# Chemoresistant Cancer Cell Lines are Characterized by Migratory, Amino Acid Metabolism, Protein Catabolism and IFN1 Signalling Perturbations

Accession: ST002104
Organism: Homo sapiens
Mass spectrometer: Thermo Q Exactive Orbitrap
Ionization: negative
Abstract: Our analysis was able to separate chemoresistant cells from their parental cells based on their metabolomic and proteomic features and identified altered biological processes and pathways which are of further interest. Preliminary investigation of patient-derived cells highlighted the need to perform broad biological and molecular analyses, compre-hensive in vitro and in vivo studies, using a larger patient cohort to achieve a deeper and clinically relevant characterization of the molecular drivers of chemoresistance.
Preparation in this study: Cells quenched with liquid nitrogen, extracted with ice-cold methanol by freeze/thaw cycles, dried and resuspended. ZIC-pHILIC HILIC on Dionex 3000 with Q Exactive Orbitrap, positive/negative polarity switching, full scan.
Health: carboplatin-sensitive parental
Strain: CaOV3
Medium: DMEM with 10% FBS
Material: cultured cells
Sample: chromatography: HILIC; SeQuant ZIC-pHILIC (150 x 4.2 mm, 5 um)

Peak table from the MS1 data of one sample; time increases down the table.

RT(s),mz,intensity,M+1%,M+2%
796,145.028,5.9e5,-,-
799,138.860,1.1e6,-,-
800,307.114,2.4e6,14,-
801,664.116,4.3e6,27,-
801,686.098,1.5e6,-,-
801,329.096,6.1e5,-,-
802,387.693,1.9e6,-,-
802,403.661,1.8e6,-,-
802,183.139,6.9e5,-,-
803,331.555,1.2e6,25,-
803,102.056,6.7e5,-,-
804,242.051,6.9e5,-,-
805,360.127,5.6e5,-,-
807,325.113,1.3e6,-,-
809,270.003,1.4e6,-,-
809,204.031,1.4e6,-,-
809,291.985,5.4e5,-,-
810,368.108,1.5e6,24,-
810,186.020,1.2e6,-,-
810,366.083,5.9e5,-,-
811,344.101,3.0e6,12,-
811,215.032,2.3e6,-,-
811,305.763,9.4e5,-,-
811,171.027,8.8e5,-,-
811,234.926,7.4e5,-,-
811,495.051,5.7e5,-,-
812,309.995,8.4e5,-,-
812,226.013,7.0e5,-,-
812,135.016,6.6e5,-,-
812,386.927,6.1e5,-,-
812,262.976,5.9e5,-,-
812,166.034,5.8e5,-,-
813,323.078,2.3e6,-,-
813,248.021,1.7e6,-,-
813,214.991,1.3e6,-,-
813,216.970,1.2e6,-,-
813,375.966,9.9e5,-,-
813,411.068,8.2e5,-,-
813,322.082,6.3e5,-,-
813,288.991,5.9e5,-,-
